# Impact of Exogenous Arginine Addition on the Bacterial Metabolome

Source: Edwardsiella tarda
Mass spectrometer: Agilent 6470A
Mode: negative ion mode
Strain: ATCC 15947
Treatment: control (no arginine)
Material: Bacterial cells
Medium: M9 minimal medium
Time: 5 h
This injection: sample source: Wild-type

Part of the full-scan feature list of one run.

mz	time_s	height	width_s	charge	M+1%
421.0714	580	1.4e6	3	-	-
115.9422	580	8.1e5	5	-	-
438.9912	580	5.0e6	4	-	-
432.5655	580	4.2e6	5	-	-
437.9626	580	3.6e6	5	-	-
434.6487	580	3.0e6	4	-	-
268.5444	580	2.8e6	3	-	-
265.9313	580	2.6e6	3	-	-
437.0900	581	2.1e6	9	-	-
1329.7509	581	1.8e6	10	-	-
218.1340	581	8.3e5	3	-	-
434.6555	581	5.3e6	5	-	-
961.4813	581	4.7e6	3	1	52
435.8393	581	3.3e6	3	-	-
1025.5841	581	1.8e6	15	-	-
217.8841	581	1.4e6	12	-	-
218.1289	581	1.2e6	8	-	-
1011.5721	581	1.2e6	7	-	-
125.8120	581	1.1e6	4	-	-
871.0416	581	1.1e6	2	-	-
110.9838	581	9.9e5	19	-	-
115.9159	581	9.4e5	3	-	-
119.5754	581	8.2e5	3	-	-
520.2262	581	3.3e6	12	-	-
109.3138	581	2.6e6	21	-	-
217.8776	581	2.3e6	9	-	-
437.7665	581	1.8e6	3	-	-
589.1825	582	1.7e6	11	-	-
117.9235	582	8.3e5	4	-	-
149.4281	582	7.9e5	2	-	-
449.3103	582	2.4e6	6	-	-
871.9923	582	1.1e6	5	-	-
268.3168	582	1.1e6	15	-	-
463.2805	582	2.1e6	27	-	-
118.9255	582	1.6e6	58	-	-
1352.7312	582	1.1e6	4	-	-
108.9392	583	3.6e6	14	-	-
860.5070	583	1.6e6	10	-	-
895.5012	583	3.8e6	13	-	-
1307.7713	583	1.6e6	8	-	-
108.8351	583	1.6e6	13	-	-
886.5199	583	9.1e5	5	-	-
434.9176	584	2.0e6	1	-	-
831.4814	584	1.9e6	13	-	-
425.2495	584	1.7e6	3	-	-
1330.7583	584	1.4e6	10	-	-
451.2678	584	1.2e6	2	-	-
397.2262	584	1.1e6	4	-	-
270.2411	584	1.0e6	14	-	-
267.3147	584	5.4e6	9	-	-
437.4256	584	1.7e6	7	-	-
973.7852	584	1.6e6	11	-	-
451.2607	584	1.1e6	5	-	-
267.3108	585	3.8e6	18	1	26
313.2383	585	1.3e6	12	-	-
109.3163	585	1.2e6	18	-	-
1030.4736	585	1.1e6	7	-	-
249.2215	585	1.0e6	7	-	-
943.1310	585	8.3e5	2	-	-
573.2333	585	1.1e6	5	-	-
435.8451	585	3.5e6	2	-	-
879.4759	585	1.6e6	7	-	-
559.2879	585	1.6e6	10	-	-
668.4733	585	1.4e6	6	-	-
1308.7736	585	8.5e5	2	-	-
321.2036	586	3.7e6	4	-	-
972.7853	586	3.3e6	10	-	-
254.2199	586	2.8e6	7	-	-
435.3462	586	2.8e6	2	-	-
125.8095	586	1.6e6	30	-	-
902.5443	586	1.2e6	9	-	-
437.4194	586	1.1e6	4	-	-
1026.5899	586	1.1e6	4	-	-
571.4979	586	2.1e6	13	-	-
711.4597	586	1.5e6	1	-	-
1352.7333	586	8.2e5	1	-	-
126.0605	586	5.8e5	4	-	-
267.2063	586	1.7e6	6	-	-
624.3513	587	2.0e6	4	-	-
435.5916	587	1.4e6	3	-	-
582.5276	588	3.5e6	18	-	-
466.2926	588	2.6e6	3	-	-
434.6561	588	2.3e6	4	-	-
343.2474	588	1.2e6	3	-	-
158.9771	588	9.3e5	6	-	-
667.4711	588	2.9e6	12	-	-
578.3462	588	9.6e5	2	-	-
268.1533	588	8.9e5	7	-	-
436.0782	589	5.5e6	3	-	-
267.1477	589	2.7e6	5	-	-
565.2093	589	1.7e6	10	-	-
267.2112	589	1.4e6	6	-	-
550.8789	589	1.2e6	5	-	-
512.2887	590	2.7e6	20	-	-
451.2671	590	1.2e6	4	-	-
268.2448	590	1.1e6	3	-	-
301.2165	591	2.8e6	4	-	-
435.1464	591	3.4e6	5	-	-
267.2159	591	2.8e6	10	-	-
340.2020	591	1.3e6	11	-	-
